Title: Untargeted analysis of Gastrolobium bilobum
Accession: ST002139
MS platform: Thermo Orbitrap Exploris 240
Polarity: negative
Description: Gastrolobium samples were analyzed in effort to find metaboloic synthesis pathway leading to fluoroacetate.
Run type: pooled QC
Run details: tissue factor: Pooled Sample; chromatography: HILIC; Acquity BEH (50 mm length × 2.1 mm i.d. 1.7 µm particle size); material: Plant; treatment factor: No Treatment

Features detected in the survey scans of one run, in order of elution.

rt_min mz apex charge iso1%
1.23 116.929 5.5e5 - -
1.23 450.198 5.0e5 1 25
1.24 305.013 1.8e6 1 10
1.24 99.009 7.5e5 - -
1.24 134.895 5.5e5 - -
1.25 146.966 5.9e5 - -
1.25 87.009 4.3e6 1 5
1.25 279.036 3.3e6 1 11
1.25 226.996 2.9e6 1 7
1.25 186.934 1.2e6 - -
1.25 261.025 6.4e5 1 12
1.26 112.986 2.0e6 - -
1.28 447.151 7.2e5 1 22
1.28 464.141 5.2e5 1 16
1.28 214.022 1.2e6 1 7
1.28 151.026 7.0e6 1 6
1.28 61.988 2.2e6 - -
1.28 250.951 1.5e6 - -
1.30 100.934 3.7e6 - -
1.30 173.926 8.2e5 - -
1.30 129.936 5.0e5 - -
1.31 144.923 3.4e6 1 2
1.31 315.081 2.3e6 1 9
1.31 114.031 6.5e5 - -
1.31 337.063 4.9e5 - -
1.31 157.037 2.9e7 1 5
1.31 220.032 1.2e6 1 5
1.31 225.024 1.2e6 1 9
1.31 193.013 1.1e6 1 7
1.31 116.929 7.9e5 - -
1.31 158.034 5.1e5 - -
1.32 205.932 4.9e5 - -
1.32 91.004 3.3e7 - -
1.33 475.182 7.3e5 1 26
1.33 269.031 5.2e5 1 11
1.34 176.930 2.8e6 - -
1.34 77.004 2.8e6 1 3
1.34 297.119 7.8e5 1 13
1.35 146.966 6.2e5 - -
1.36 77.004 2.5e6 - -
1.36 461.167 1.4e6 1 26
1.36 478.157 9.3e5 1 21
1.36 451.138 5.5e5 1 22
1.38 372.115 7.9e5 1 15
1.39 91.004 3.4e7 - -
1.39 182.989 3.4e6 - -
1.39 146.966 6.4e5 - -
1.39 228.994 2.5e6 1 6
1.40 133.051 7.0e5 - -
1.40 325.078 5.2e5 1 14
1.41 100.934 3.1e6 - -
1.41 91.004 3.3e7 - -
1.42 387.166 1.4e6 1 16
1.42 623.162 6.0e6 - -
1.43 100.934 3.2e6 - -
1.45 624.165 1.8e6 - -
1.45 686.157 1.2e6 1 31
1.45 659.138 5.2e5 1 29
1.46 191.020 1.4e6 1 8
1.47 267.066 5.3e5 1 21
1.48 184.062 1.0e6 1 10
1.49 100.934 2.9e6 - -
1.50 593.151 9.5e5 1 28
1.51 242.052 6.0e5 1 8
1.52 215.033 1.1e6 1 7
1.52 133.051 1.1e6 1 6
1.52 197.067 6.3e5 1 8
1.52 151.061 5.3e5 1 11
1.52 250.072 2.0e6 1 15
1.52 272.090 1.5e6 1 5
1.52 187.038 1.0e6 1 6
1.53 61.988 2.6e6 - -
1.53 144.923 2.3e6 - -
1.54 334.102 1.3e6 1 8
1.54 307.083 1.2e6 1 9
1.54 271.106 6.4e5 1 8
1.55 91.004 3.7e7 1 3
1.55 61.988 2.9e6 - -
1.55 100.934 2.5e6 - -
1.57 331.067 1.2e7 1 14
1.57 112.986 2.8e6 1 2
1.57 133.051 1.0e6 - -
1.57 283.103 8.5e5 1 14
1.57 300.094 5.3e5 1 12
1.58 231.932 6.5e6 - -
1.58 273.075 1.8e6 1 10
1.58 187.942 8.4e5 - -
1.58 170.833 7.2e5 - -
1.58 168.836 4.9e5 - -
1.58 226.996 3.7e6 1 6
1.58 232.931 7.0e5 - -
1.59 169.834 7.3e5 - -
1.59 167.837 6.1e5 - -
1.59 198.077 9.1e5 - -
1.60 197.808 7.4e7 1 2
1.60 195.811 6.1e7 1 2
1.60 201.802 7.3e6 - -
1.60 193.816 3.9e6 - -
1.60 205.840 3.2e6 - -
1.60 207.837 3.0e6 - -
1.60 221.903 2.3e6 - -
1.60 179.840 1.4e6 - -
1.60 209.834 1.1e6 - -
1.60 181.838 1.1e6 - -
1.60 469.112 9.2e5 - -
1.60 223.900 6.9e5 - -
1.60 483.127 6.8e5 1 19
1.60 203.799 6.5e5 - -
1.60 92.928 6.4e5 - -
1.60 91.004 4.3e7 - -
1.60 174.840 3.3e6 - -
1.60 172.842 3.3e6 - -
1.60 176.837 1.2e6 - -
1.60 297.869 9.7e5 - -
1.60 299.866 9.1e5 - -
1.60 261.892 7.4e5 - -
1.60 263.889 5.4e5 - -
1.60 70.946 5.0e5 - -
1.60 163.897 4.9e5 - -
1.61 255.822 2.4e7 - -
1.61 257.819 2.4e7 - -
1.61 259.816 7.7e6 - -
1.61 202.079 2.1e6 1 17
1.61 258.819 1.8e6 - -
1.61 256.822 1.6e6 - -
1.61 253.827 1.5e6 - -
1.61 261.813 1.1e6 - -
1.61 219.845 1.0e6 1 8
1.61 232.854 6.4e5 - -
1.61 260.816 5.4e5 - -
1.61 175.840 5.2e5 - -
1.61 234.851 4.9e5 - -
1.61 153.869 9.6e6 - -
1.61 155.866 6.3e6 - -
1.61 80.975 2.5e6 - -
1.61 154.869 1.1e6 - -
1.61 215.877 7.3e5 - -
1.61 134.895 3.2e6 - -
1.61 213.880 1.8e6 - -
1.61 136.892 1.1e6 - -
1.61 157.863 1.1e6 - -
1.61 210.931 1.1e6 - -
1.61 132.868 7.2e5 - -
1.61 108.902 6.8e5 - -
1.62 160.842 9.1e6 1 3
1.62 80.975 4.8e6 - -
1.62 164.836 2.9e6 - -
1.62 208.935 1.7e6 - -
1.62 82.972 1.7e6 - -
1.62 249.124 1.2e6 - -
1.62 194.906 6.8e5 - -
1.62 158.847 5.9e5 - -
1.62 202.929 5.3e5 - -
1.62 215.140 5.8e6 1 10
1.62 251.117 1.1e6 - -
1.62 110.899 8.0e5 - -
1.62 315.072 6.5e5 - -
1.62 134.865 5.9e5 - -
1.63 118.931 1.1e6 - -
1.65 128.960 3.4e7 1 2
1.65 296.882 3.0e6 1 5
1.65 212.921 1.6e6 1 5
1.65 380.844 1.5e6 1 8
1.65 464.805 6.4e5 1 9
1.68 216.088 1.4e6 1 12
1.68 100.934 4.9e5 - -
1.68 133.051 8.3e5 1 9
1.69 479.141 1.4e6 1 22
1.69 197.067 1.4e6 1 7
1.69 151.061 1.0e6 1 6
1.69 144.923 4.9e5 - -
1.69 91.004 3.9e7 - -
1.69 187.038 6.4e5 1 6
1.69 233.078 1.9e6 1 12
1.69 269.055 1.1e6 1 14
1.71 91.004 3.7e7 - -
1.71 378.204 2.9e6 1 20
1.71 243.062 5.2e5 1 10
1.72 201.124 7.2e5 1 12
1.72 204.030 8.8e5 1 10
1.73 421.135 5.4e5 1 24
1.73 61.988 1.1e6 - -
1.75 91.004 3.9e7 - -
1.75 197.067 6.0e5 1 8
1.75 187.038 5.7e5 1 6
1.75 151.061 5.4e5 - -
1.76 89.024 7.4e5 - -
1.76 91.004 3.9e7 - -
1.76 282.084 9.7e5 1 10
1.77 172.958 5.5e5 - -
1.78 256.059 4.6e6 1 9
1.78 266.088 3.3e6 1 10
1.78 283.078 2.7e6 1 10
1.78 220.083 1.4e6 1 9
1.78 334.076 9.9e5 1 13
1.78 119.035 6.8e5 1 5
1.78 241.047 7.8e5 - -
1.78 345.083 1.6e6 1 18
1.78 299.077 7.1e5 1 17
1.78 335.054 6.6e5 1 15
